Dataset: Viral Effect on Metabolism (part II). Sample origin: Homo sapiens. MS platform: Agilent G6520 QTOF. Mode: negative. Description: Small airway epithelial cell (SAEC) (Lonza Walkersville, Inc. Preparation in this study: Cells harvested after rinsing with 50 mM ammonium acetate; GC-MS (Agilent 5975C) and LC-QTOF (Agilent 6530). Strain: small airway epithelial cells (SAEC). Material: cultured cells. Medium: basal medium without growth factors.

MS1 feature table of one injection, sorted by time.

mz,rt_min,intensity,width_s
1010.029,9.79,1.5e3,82
908.873,9.79,1.5e3,47
573.100,9.79,1.3e3,79
316.065,9.79,1.2e3,16
744.974,9.79,1.2e3,15
706.753,9.79,1.1e3,20
413.966,9.81,2.6e3,56
1164.960,9.81,2.3e3,57
964.835,9.81,2.1e3,52
962.838,9.81,1.9e3,47
492.904,9.81,1.8e3,9
590.833,9.81,1.5e3,47
311.023,9.83,3.4e3,83
1107.001,9.83,2.7e3,58
730.007,9.83,2.1e3,56
368.981,9.83,1.9e3,84
631.058,9.83,1.8e3,82
313.022,9.83,1.7e3,34
199.805,9.83,1.7e3,97
677.040,9.83,1.7e3,71
322.077,9.83,1.7e3,51
877.164,9.84,3.9e3,76
934.127,9.84,3.5e3,75
1051.040,9.84,3.5e3,70
559.125,9.84,3.0e3,82
819.206,9.84,2.7e3,78
1168.955,9.84,1.7e3,52
518.184,9.84,1.5e3,78
248.043,9.86,2.6e3,14
689.017,9.86,1.7e3,81
494.964,9.86,1.6e3,17
1053.037,9.86,1.5e3,60
524.297,9.88,3.3e3,16
571.102,9.88,2.5e3,81
1050.047,9.88,1.7e3,72
687.020,9.88,1.5e3,81
629.061,9.89,2.4e3,81
492.906,9.89,1.7e3,15
732.004,9.91,2.6e3,59
831.184,9.91,2.1e3,82
994.079,9.91,1.8e3,79
148.980,9.91,1.6e3,21
936.124,9.93,1.5e3,75
230.987,9.93,1.4e3,7
428.937,9.93,1.4e3,8
878.166,9.94,1.3e3,76
470.251,9.94,1.3e3,126
990.089,9.96,1.5e3,76
518.191,9.96,1.4e3,7
889.142,9.96,1.3e3,76
949.098,9.96,1.2e3,78
146.982,9.98,3.4e3,45
186.041,9.98,2.6e3,104
89.025,9.98,2.3e3,43
891.139,9.98,1.2e3,81
432.948,9.99,2.5e3,82
750.982,9.99,1.2e3,28
435.005,10.01,2.2e3,70
693.027,10.01,1.9e3,24
437.005,10.01,1.7e3,61
931.362,10.01,1.4e3,88
695.030,10.03,2.0e3,14
446.074,10.03,1.9e3,60
407.064,10.03,1.9e3,23
460.970,10.03,1.3e3,33
459.052,10.04,3.6e3,20
458.978,10.04,1.9e3,15
719.064,10.06,1.9e3,6
955.110,10.06,1.3e3,7
895.149,10.08,2.4e3,9
897.160,10.08,2.0e3,10
481.033,10.08,1.6e3,20
461.049,10.08,1.4e3,21
706.149,10.08,1.4e3,25
401.025,10.09,2.6e3,11
663.090,10.09,2.5e3,19
371.086,10.09,2.5e3,15
209.072,10.09,1.6e3,5
609.185,10.09,1.5e3,12
721.053,10.09,1.4e3,9
431.108,10.09,1.4e3,16
1157.230,10.09,1.2e3,7
979.140,10.09,1.2e3,7
741.032,10.09,1.2e3,6
422.995,10.11,2.4e3,16
359.025,10.11,2.3e3,16
683.076,10.11,2.3e3,5
483.019,10.11,2.0e3,21
659.113,10.11,1.8e3,18
599.097,10.11,1.1e3,7
1097.273,10.13,2.9e3,15
921.182,10.13,2.7e3,9
255.106,10.13,2.4e3,68
943.174,10.13,1.5e3,5
424.989,10.13,1.4e3,9
417.066,10.13,1.4e3,11
965.142,10.13,1.1e3,6
462.992,10.13,1.1e3,9
129.089,10.14,1.2e3,17
241.218,10.18,2.1e3,28
1181.258,10.18,1.7e3,13
195.083,10.18,1.5e3,11
693.268,10.18,1.4e3,32
663.165,10.18,1.4e3,7
301.084,10.18,1.2e3,8
1099.299,10.19,1.6e3,4
522.156,10.19,1.4e3,29
455.165,10.19,1.3e3,39
219.082,10.19,1.2e3,12
433.183,10.21,3.9e3,33
743.176,10.21,2.9e3,29
761.249,10.21,1.7e3,38
235.177,10.21,1.4e3,10
565.102,10.23,3.7e3,34
419.058,10.23,1.8e3,10
172.005,10.23,1.4e3,31
211.064,10.23,1.4e3,25
410.989,10.23,1.3e3,11
322.087,10.24,2.3e3,33
439.050,10.24,1.2e3,24
663.368,10.26,1.3e3,14
403.095,10.28,3.4e3,35
485.098,10.28,1.2e3,28
269.248,10.28,1.1e3,10
493.129,10.28,1.1e3,21
1027.219,10.28,1.1e3,27
343.074,10.29,3.1e3,37
684.157,10.29,1.7e3,32
774.227,10.29,1.3e3,38
996.353,10.31,3.1e3,33
908.261,10.31,2.8e3,23
484.101,10.31,2.5e3,34
841.248,10.31,1.4e3,21
780.028,10.33,1.4e3,485
773.225,10.34,3.3e3,46
501.170,10.34,2.8e3,69
357.040,10.34,2.2e3,5
765.158,10.34,2.1e3,27
479.183,10.34,2.0e3,30
943.228,10.34,1.6e3,11
542.139,10.36,3.7e3,31
945.215,10.36,2.9e3,26
1033.306,10.36,2.7e3,34
281.097,10.36,2.3e3,30
840.253,10.36,1.9e3,22
1168.320,10.36,1.7e3,18
417.069,10.36,1.6e3,27
219.084,10.36,1.4e3,19
595.146,10.36,1.3e3,17
535.127,10.38,2.3e3,31
514.146,10.38,1.7e3,41
262.072,10.38,1.5e3,33
775.225,10.38,1.3e3,33
1055.289,10.38,1.2e3,22
405.137,10.38,1.2e3,30
435.122,10.39,2.7e3,36
335.067,10.43,3.3e3,35
604.140,10.43,2.9e3,31
241.216,10.43,2.1e3,8
967.194,10.43,2.0e3,35
456.199,10.43,1.8e3,30
801.217,10.43,1.7e3,28
909.277,10.43,1.5e3,14
451.161,10.44,3.5e3,36
886.200,10.44,2.5e3,29
253.073,10.44,2.2e3,81
795.206,10.44,1.9e3,27
301.064,10.44,1.4e3,6
789.119,10.46,1.9e3,30
515.148,10.46,1.7e3,22
263.011,10.46,1.6e3,7
782.234,10.46,1.5e3,27
879.190,10.46,1.4e3,27
707.117,10.48,3.4e3,31
767.143,10.48,3.4e3,31
837.475,10.48,2.4e3,39
543.135,10.48,2.3e3,31
849.144,10.48,1.6e3,32
1189.243,10.48,1.3e3,26
201.027,10.48,1.3e3,61
670.176,10.49,3.1e3,30
1167.261,10.49,3.0e3,27
686.142,10.49,2.5e3,30
663.082,10.49,2.0e3,16
930.252,10.49,1.7e3,30
470.117,10.49,1.7e3,38
236.078,10.49,1.4e3,22
901.169,10.49,1.2e3,16
863.491,10.51,3.7e3,34
587.084,10.51,2.0e3,37
672.374,10.51,1.9e3,34
909.179,10.51,1.3e3,17
467.147,10.51,1.1e3,33
746.422,10.51,1.1e3,30
359.028,10.53,2.5e3,20
865.469,10.53,2.4e3,33
729.102,10.53,2.3e3,33
641.090,10.53,1.6e3,23
649.194,10.53,1.5e3,32
493.123,10.53,1.2e3,20
531.213,10.53,1.2e3,23
867.457,10.53,1.1e3,27
589.065,10.54,3.8e3,35
689.398,10.54,3.7e3,37
366.039,10.54,3.0e3,24
1013.146,10.54,2.4e3,21
991.164,10.54,2.4e3,18
390.116,10.54,1.8e3,33
929.162,10.54,1.8e3,25
687.112,10.54,1.7e3,10
674.358,10.54,1.7e3,27
715.409,10.54,1.7e3,30
649.100,10.54,1.6e3,25
691.383,10.54,1.6e3,36
1035.125,10.54,1.6e3,24
676.359,10.54,1.5e3,37
178.053,10.54,1.3e3,11
692.157,10.54,1.3e3,27
617.301,10.54,1.3e3,36
275.049,10.56,3.1e3,34
590.254,10.56,2.7e3,41
704.371,10.56,2.6e3,35
357.037,10.56,2.5e3,8
688.371,10.56,2.4e3,34
690.389,10.56,2.2e3,29
705.388,10.56,2.0e3,28
719.398,10.56,1.9e3,34
732.416,10.56,1.8e3,33
647.345,10.56,1.6e3,38
492.101,10.56,1.3e3,37
646.351,10.56,1.2e3,44
866.460,10.56,1.2e3,35
747.414,10.56,1.2e3,30
619.116,10.56,1.1e3,27
687.098,10.58,2.4e3,10
359.034,10.58,2.3e3,24
516.062,10.58,2.1e3,17
671.066,10.58,2.0e3,16
313.081,10.58,2.0e3,32
611.036,10.58,1.8e3,13
864.490,10.58,1.8e3,39
859.030,10.58,1.7e3,13
523.031,10.58,1.6e3,13
838.476,10.58,1.5e3,29
382.070,10.58,1.5e3,36
813.083,10.58,1.5e3,16
703.381,10.58,1.4e3,43
463.063,10.58,1.4e3,16
472.002,10.58,1.4e3,18
702.379,10.58,1.2e3,28
487.029,10.59,3.6e3,15
419.051,10.59,3.0e3,35
648.102,10.59,2.5e3,20
717.400,10.59,2.4e3,30
731.408,10.59,2.3e3,36
611.044,10.59,2.0e3,29
130.045,10.59,1.9e3,35
569.030,10.59,1.7e3,21
745.419,10.59,1.6e3,37
315.043,10.59,1.4e3,25
776.141,10.59,1.4e3,16
275.100,10.59,1.3e3,14
269.248,10.59,1.3e3,13
548.215,10.59,1.2e3,17
523.037,10.59,1.2e3,29
525.013,10.59,1.1e3,13
263.012,10.61,3.2e3,8
793.057,10.61,2.7e3,12
553.003,10.61,2.7e3,14
367.038,10.61,1.9e3,18
718.393,10.61,1.5e3,34
592.990,10.61,1.4e3,9
527.148,10.63,2.2e3,48
633.301,10.63,1.5e3,38
635.003,10.63,1.4e3,14
232.020,10.64,3.9e3,24
275.053,10.64,2.5e3,7
644.009,10.64,1.2e3,13
441.034,10.64,1.2e3,27
387.026,10.66,3.7e3,53
518.185,10.66,2.2e3,40
660.951,10.66,2.2e3,16
340.991,10.66,1.3e3,15
411.988,10.66,1.1e3,11
547.211,10.68,3.3e3,51
392.935,10.68,2.7e3,43
376.906,10.68,2.6e3,41
427.015,10.68,2.2e3,14
241.217,10.68,2.1e3,112
371.075,10.68,1.4e3,21
421.012,10.68,1.4e3,7
729.401,10.68,1.1e3,18
682.929,10.69,2.3e3,15
492.989,10.69,2.3e3,41
361.946,10.69,2.2e3,16
538.044,10.69,2.0e3,15
458.907,10.69,1.5e3,36
304.936,10.69,1.5e3,19
272.013,10.69,1.4e3,19
269.043,10.69,1.3e3,8
450.977,10.71,3.2e3,20
434.947,10.71,3.1e3,43
99.006,10.71,3.1e3,102
190.010,10.71,2.5e3,19
528.959,10.71,1.2e3,17
220.068,10.71,1.1e3,14
474.945,10.73,1.8e3,13
195.084,10.73,1.6e3,37
337.984,10.73,1.5e3,11
532.970,10.73,1.3e3,13
310.932,10.74,3.6e3,50
339.045,10.74,2.1e3,22
516.952,10.74,2.0e3,21
416.894,10.74,1.8e3,30
314.022,10.74,1.6e3,25
277.028,10.74,1.6e3,16
354.121,10.74,1.4e3,25
456.835,10.74,1.4e3,52
368.903,10.74,1.3e3,12
295.974,10.76,2.2e3,20
337.040,10.76,1.6e3,15
279.059,10.76,1.3e3,19
178.057,10.76,1.2e3,12
246.003,10.76,1.1e3,18
563.321,10.78,2.4e3,24
612.794,10.78,2.2e3,33
218.986,10.78,1.7e3,15
401.937,10.78,1.6e3,14
573.115,10.78,1.4e3,15
238.957,10.78,1.4e3,28
467.911,10.78,1.3e3,13
728.415,10.78,1.3e3,9
544.976,10.78,1.2e3,5
755.439,10.78,1.1e3,13
164.978,10.79,3.4e3,53
242.948,10.79,1.5e3,46
562.798,10.79,1.4e3,19
380.986,10.79,1.3e3,16
173.957,10.79,1.2e3,12
480.966,10.79,1.2e3,7
427.161,10.81,2.4e3,17
177.985,10.81,1.7e3,90
130.043,10.81,1.6e3,12
286.102,10.81,1.6e3,115
639.087,10.81,1.5e3,17
434.856,10.81,1.4e3,43
444.976,10.81,1.3e3,18
302.947,10.81,1.3e3,14
367.047,10.81,1.3e3,21
60.018,10.81,1.2e3,102
349.097,10.83,3.2e3,10
580.348,10.83,3.0e3,17
296.122,10.83,2.6e3,11
427.157,10.83,2.4e3,9
533.122,10.83,2.1e3,16
367.113,10.83,2.0e3,12
329.062,10.83,1.6e3,6
521.030,10.83,1.5e3,28
269.038,10.83,1.5e3,6
129.091,10.83,1.1e3,65
502.984,10.84,3.8e3,25
289.074,10.84,3.7e3,126
405.179,10.84,2.8e3,17
414.989,10.84,1.6e3,22
606.359,10.84,1.5e3,18
582.360,10.84,1.4e3,31
156.986,10.84,1.4e3,14
467.150,10.84,1.4e3,6
329.984,10.84,1.4e3,10
754.436,10.84,1.3e3,22
564.328,10.84,1.2e3,22
756.412,10.84,1.2e3,9
415.065,10.86,3.6e3,40
349.094,10.86,3.3e3,24
143.106,10.86,2.2e3,69
824.725,10.86,1.7e3,27
330.984,10.86,1.6e3,27
360.994,10.86,1.4e3,20
755.455,10.86,1.2e3,82
537.066,10.86,1.1e3,8
494.289,10.86,1.1e3,14
568.955,10.88,3.2e3,30
459.142,10.88,2.1e3,13
525.112,10.88,1.6e3,22
132.997,10.88,1.3e3,107
461.281,10.88,1.3e3,12
624.922,10.88,1.1e3,43
305.065,10.89,2.8e3,12
205.054,10.89,2.6e3,63
455.057,10.89,1.7e3,22
330.980,10.89,1.6e3,21
497.069,10.89,1.5e3,35
365.259,10.89,1.4e3,9
353.179,10.91,2.7e3,20
345.068,10.91,2.2e3,9
525.106,10.91,1.9e3,7
479.008,10.91,1.7e3,11
631.076,10.91,1.6e3,18
674.920,10.91,1.4e3,28
345.071,10.93,2.8e3,20
